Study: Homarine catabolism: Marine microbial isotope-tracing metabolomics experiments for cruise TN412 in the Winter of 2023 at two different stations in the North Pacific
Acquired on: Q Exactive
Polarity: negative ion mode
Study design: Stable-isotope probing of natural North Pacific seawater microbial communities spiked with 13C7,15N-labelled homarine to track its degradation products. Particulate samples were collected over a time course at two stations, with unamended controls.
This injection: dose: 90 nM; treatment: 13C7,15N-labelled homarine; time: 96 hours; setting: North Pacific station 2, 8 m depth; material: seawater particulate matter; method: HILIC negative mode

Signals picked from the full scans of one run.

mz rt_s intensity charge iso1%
216.135 760 4.3e4 - -
143.035 760 4.3e4 - -
61.017 761 3.4e5 - -
79.029 761 5.7e4 - -
148.112 761 4.5e4 - -
519.157 762 2.6e5 1 25
503.162 762 1.6e5 - -
61.998 762 1.2e5 - -
131.082 762 4.4e4 - -
61.001 763 4.5e5 - -
635.117 763 1.1e5 - -
61.027 763 8.5e4 - -
133.051 764 3.5e5 - -
339.037 764 3.3e5 1 16
122.966 764 2.9e5 - -
160.051 764 1.4e5 - -
225.089 764 9.6e4 - -
115.029 764 8.6e4 - -
361.006 764 8.3e4 - -
361.019 764 7.3e4 - -
162.078 764 6.9e4 - -
183.067 764 6.3e4 - -
179.057 764 4.6e4 - -
158.035 764 4.3e4 - -
339.024 764 3.2e5 1 19
117.045 764 4.3e4 - -
320.054 765 9.0e4 - -
181.014 765 7.5e4 - -
320.063 765 5.2e4 - -
160.061 766 2.4e5 - -
87.044 766 2.0e5 - -
61.036 766 9.3e4 - -
355.002 766 9.1e4 - -
397.015 766 5.5e4 - -
244.059 766 4.6e4 - -
159.029 767 9.6e4 - -
72.008 767 5.0e4 - -
122.035 768 3.0e5 - -
98.035 768 6.7e4 - -
217.083 768 6.3e4 - -
178.061 768 5.4e4 - -
88.003 768 4.4e4 - -
140.965 769 4.6e5 1 14
180.958 769 3.4e5 - -
80.011 769 2.1e5 - -
124.051 769 2.1e5 - -
61.115 769 1.5e5 - -
246.930 769 1.2e5 - -
135.067 769 9.1e4 - -
681.210 769 7.6e4 - -
215.009 769 6.0e4 - -
135.030 769 5.8e4 - -
72.992 769 5.4e4 - -
212.132 769 5.2e4 - -
137.046 769 4.8e4 - -
193.071 770 3.8e5 - -
196.062 771 4.4e4 - -
172.010 772 1.1e5 - -
61.002 773 2.1e5 - -
88.039 773 1.7e5 - -
161.045 773 1.4e5 - -
94.003 774 5.8e4 - -
112.039 774 5.4e4 - -
100.003 774 5.0e4 - -
154.011 775 8.6e4 - -
61.027 776 6.6e4 - -
205.072 777 6.6e4 - -
188.954 778 4.6e4 - -
132.983 779 3.3e5 - -
61.017 780 4.0e5 - -
122.035 781 2.1e5 - -
306.050 781 5.3e4 - -
212.236 781 4.8e4 - -
132.983 783 3.6e5 - -
665.215 783 7.9e4 - -
341.109 783 4.7e4 - -
61.004 784 5.9e4 - -
437.115 787 5.6e4 - -
198.053 787 5.4e4 - -
98.035 789 5.0e4 - -
61.017 790 4.1e5 - -
191.056 790 8.8e4 - -
165.019 790 7.0e4 - -
61.003 791 8.8e4 - -
78.958 791 8.0e4 - -
129.018 791 4.9e4 - -
437.129 791 4.7e4 - -
164.082 792 4.6e4 - -
76.003 793 5.2e4 - -
142.040 793 5.0e4 - -
95.060 793 4.3e4 - -
258.038 794 6.2e4 - -
606.075 794 5.0e4 - -
147.029 796 2.6e5 - -
73.028 796 2.1e5 - -
61.027 797 6.6e4 - -
174.940 797 5.1e4 - -
61.036 798 6.6e4 - -
147.056 798 5.1e4 - -
323.029 799 2.1e5 - -
275.125 800 9.3e4 - -
164.082 800 7.0e4 - -
205.073 800 4.4e4 - -
237.089 801 4.3e4 - -
61.017 802 3.0e5 - -
94.963 802 5.0e4 - -
61.027 802 6.4e4 - -
151.039 802 4.3e4 - -
399.046 803 1.9e5 - -
174.940 803 5.3e4 - -
61.001 804 2.6e5 - -
167.996 804 1.5e5 - -
122.035 805 3.7e5 - -
110.035 805 2.1e5 - -
108.019 805 1.9e5 - -
98.024 805 1.4e5 - -
199.019 805 7.7e4 - -
146.054 805 4.7e4 - -
158.072 806 4.8e4 - -
119.035 806 4.4e4 - -
145.013 808 4.8e5 - -
61.017 808 4.2e5 - -
101.023 808 2.4e5 - -
322.918 809 5.1e4 - -
122.966 812 2.3e5 - -
280.906 812 5.3e4 - -
177.040 812 4.4e4 - -
245.914 814 5.1e4 - -
134.035 815 3.1e5 - -
96.056 815 1.4e5 - -
143.035 816 5.1e4 - -
173.977 816 4.5e4 - -
141.965 816 4.3e4 - -
126.030 816 4.2e4 - -
333.059 819 4.5e5 1 12
89.023 819 8.9e4 - -
61.004 819 5.3e4 - -
231.049 820 5.9e4 - -
133.013 822 4.2e5 - -
103.998 824 9.6e4 - -
61.017 825 3.5e5 - -
322.045 825 1.0e5 - -
151.050 825 5.6e4 - -
205.073 825 4.8e4 - -
149.054 825 4.4e4 - -
347.040 826 1.7e5 - -
141.001 826 9.6e4 - -
211.912 826 5.9e4 - -
175.024 827 2.0e5 - -
174.974 828 4.8e4 - -
245.914 828 4.4e4 - -
61.003 829 1.3e5 - -
228.089 829 6.1e4 - -
259.023 830 8.6e4 - -
229.011 830 6.6e4 - -
158.035 830 4.4e4 - -
121.028 832 1.2e5 - -
173.046 832 1.0e5 - -
238.949 832 8.4e4 - -
98.035 832 7.3e4 - -
167.057 832 5.6e4 - -
85.039 832 4.3e4 - -
103.003 833 1.8e5 - -
261.059 833 4.4e4 - -
165.019 834 2.3e5 - -
82.040 835 4.1e5 - -
84.044 835 4.8e4 - -
115.003 836 1.1e5 - -
61.001 838 2.7e5 - -
80.011 838 1.3e5 - -
219.036 838 6.4e4 - -
122.966 839 4.2e5 - -
144.974 839 6.6e4 - -
61.027 839 6.4e4 - -
142.962 839 5.8e4 - -
99.055 839 4.4e4 - -
180.957 841 3.1e5 - -
156.942 841 2.2e5 - -
246.930 841 1.9e5 - -
96.959 841 1.0e5 - -
78.918 841 5.3e4 - -
122.035 843 2.6e5 - -
212.235 843 4.9e4 - -
73.016 843 4.3e4 - -
61.017 843 2.9e5 - -
155.035 843 4.5e4 - -
96.969 844 1.8e5 - -
146.035 844 1.0e5 - -
61.027 844 6.3e4 - -
157.011 844 4.3e4 - -
119.035 844 4.3e4 - -
138.019 844 4.2e4 - -
81.045 845 4.5e5 - -
66.008 845 3.8e5 - -
65.997 845 3.3e5 - -
110.035 845 3.1e5 - -
124.051 845 2.9e5 - -
111.055 845 2.9e5 - -
108.019 845 2.3e5 - -
121.040 845 2.3e5 - -
138.066 845 2.2e5 - -
125.035 845 1.9e5 - -
67.029 845 1.8e5 - -
99.019 845 1.8e5 - -
177.078 845 1.5e5 - -
76.987 845 1.5e5 - -
172.062 845 1.4e5 - -
108.056 845 1.4e5 - -
114.019 845 1.3e5 - -
113.035 845 1.2e5 - -
111.019 845 1.2e5 - -
198.078 845 1.1e5 - -
104.024 845 1.1e5 - -
100.039 845 9.9e4 - -
84.019 845 9.9e4 - -
216.089 845 9.9e4 - -
152.046 845 9.7e4 - -
190.073 845 9.6e4 - -
165.077 845 9.2e4 - -
96.008 845 9.1e4 - -
76.003 845 8.1e4 - -
225.089 845 7.7e4 - -
191.093 845 7.7e4 - -
140.046 845 7.7e4 - -
139.050 845 7.6e4 - -
164.082 845 7.6e4 - -
150.030 845 7.5e4 - -
137.046 845 7.1e4 - -
183.067 845 7.0e4 - -
123.019 845 6.9e4 - -
79.029 845 6.9e4 - -
94.003 845 6.8e4 - -
112.039 845 6.6e4 - -
200.094 845 6.5e4 - -
162.078 845 6.2e4 - -
178.061 845 6.2e4 - -
147.030 845 6.1e4 - -
151.062 845 5.7e4 - -
169.051 845 5.7e4 - -
199.073 845 5.3e4 - -
141.066 845 5.2e4 - -
146.054 845 5.2e4 - -
158.035 845 4.9e4 - -
154.061 845 4.9e4 - -
158.071 845 4.7e4 - -
94.040 845 4.3e4 - -
121.051 846 4.5e5 - -
122.035 846 4.0e5 - -
118.040 846 3.9e5 - -
159.067 846 3.3e5 - -
171.067 846 3.3e5 1 12
157.051 846 3.0e5 - -
95.024 846 2.9e5 - -
90.009 846 2.6e5 - -
175.062 846 2.4e5 - -
147.067 846 2.3e5 - -
186.078 846 2.2e5 - -
189.078 846 1.7e5 - -
146.071 846 1.6e5 - -
160.051 846 1.5e5 - -
134.071 846 1.4e5 - -
89.013 846 1.4e5 - -
137.035 846 1.4e5 - -
187.062 846 1.3e5 - -
133.040 846 1.3e5 - -
161.046 846 1.3e5 - -
202.073 846 1.2e5 - -
135.055 846 1.2e5 - -
173.082 846 1.1e5 - -
166.061 846 1.1e5 - -
164.046 846 9.9e4 - -
119.060 846 9.8e4 - -
94.029 846 9.6e4 - -
184.062 846 9.0e4 - -
120.019 846 8.7e4 - -
117.019 846 8.2e4 - -
201.078 846 8.2e4 - -
135.067 846 7.7e4 - -
138.030 846 7.6e4 - -
185.083 846 7.3e4 - -
176.082 846 6.1e4 - -
174.078 846 6.1e4 - -
127.050 846 6.0e4 - -
204.088 846 5.8e4 - -
95.060 846 5.5e4 - -
85.040 846 5.1e4 - -
200.057 846 5.0e4 - -
108.032 846 4.8e4 - -
159.030 846 4.7e4 - -
148.062 846 4.4e4 - -
164.065 846 4.2e4 - -
122.966 847 3.5e5 - -
210.059 847 8.0e4 - -
222.915 847 7.7e4 - -
193.073 847 7.2e4 - -
115.029 847 7.2e4 - -
117.045 847 6.6e4 - -
71.013 847 6.2e4 - -
203.928 848 4.7e4 - -
188.954 849 5.8e4 - -
115.075 850 1.4e5 - -
158.007 851 1.6e5 - -
172.976 851 1.4e5 - -
92.049 853 1.1e5 - -
192.972 853 7.4e4 - -
174.974 856 4.3e4 - -
241.012 859 5.5e4 - -
173.977 859 4.8e4 - -
61.017 862 4.3e5 - -
212.236 862 4.6e4 - -
243.100 862 4.4e4 - -
148.062 862 4.4e4 - -
214.933 863 5.4e4 - -
100.984 866 3.5e5 - -
122.966 866 2.5e5 - -
246.929 866 9.2e4 - -
141.965 867 4.3e4 - -
61.001 868 1.0e5 - -
139.955 868 4.3e4 - -
116.939 869 2.1e5 - -
98.928 869 9.1e4 - -
76.990 871 3.5e5 - -
362.051 871 9.7e4 - -
76.003 871 5.5e4 - -
176.082 871 4.9e4 - -
132.019 871 4.7e4 - -
158.072 873 6.9e4 - -
84.027 873 5.2e4 - -
149.054 873 4.5e4 - -
147.055 873 4.5e4 - -
259.023 874 1.4e5 - -
196.062 874 6.3e4 - -
203.093 874 6.0e4 - -
143.035 874 4.5e4 - -
212.132 874 4.3e4 - -
126.030 877 4.5e4 - -
122.035 878 3.6e5 - -
161.082 878 7.2e4 - -
142.040 878 6.5e4 - -
92.032 878 6.2e4 - -
72.992 878 4.6e4 - -
172.051 878 4.6e4 - -
158.035 878 4.6e4 - -
174.940 878 4.4e4 - -
176.046 878 4.3e4 - -
84.044 878 4.3e4 - -
61.002 879 1.3e5 - -
210.078 879 7.3e4 - -
151.062 879 4.9e4 - -
61.027 880 5.9e4 - -
200.057 880 5.4e4 - -
121.059 880 4.7e4 - -
61.017 881 3.8e5 - -
75.993 881 3.1e5 - -
133.984 881 1.3e5 - -
141.001 881 8.6e4 - -
71.013 881 5.1e4 - -
245.914 881 4.3e4 - -
91.021 881 1.2e5 - -
191.975 881 6.1e4 - -
280.906 882 5.4e4 - -
112.984 882 4.8e4 - -
214.081 884 1.5e5 - -
156.056 884 9.0e4 - -
223.046 884 5.6e4 - -
134.981 885 1.7e5 - -
206.952 885 1.2e5 - -
168.981 886 1.2e5 - -
76.987 887 1.3e5 - -
135.030 887 9.1e4 - -
110.024 887 6.8e4 - -
147.030 887 5.1e4 - -
205.073 887 4.9e4 - -
122.966 887 4.3e4 - -
132.983 888 4.8e5 - -
272.924 888 5.5e4 - -
72.008 888 4.5e4 - -
190.974 889 1.5e5 - -
256.947 889 7.2e4 - -
148.961 891 2.5e5 - -
116.927 891 1.4e5 - -
198.956 891 7.8e4 - -
200.986 891 7.2e4 - -
61.027 891 7.2e4 - -
169.051 891 4.7e4 - -
101.035 891 4.2e4 - -
205.159 892 9.2e4 - -
212.235 893 4.2e4 - -
211.912 894 6.1e4 - -
61.017 894 2.9e5 - -
80.964 898 4.7e5 - -
95.024 898 4.7e5 - -
213.073 899 3.5e5 - -
218.893 899 3.3e5 - -
159.067 899 3.2e5 - -
97.030 900 3.1e5 - -
174.937 901 4.4e5 - -
81.952 901 3.4e5 - -
249.977 901 3.1e5 - -
100.959 903 4.3e5 - -
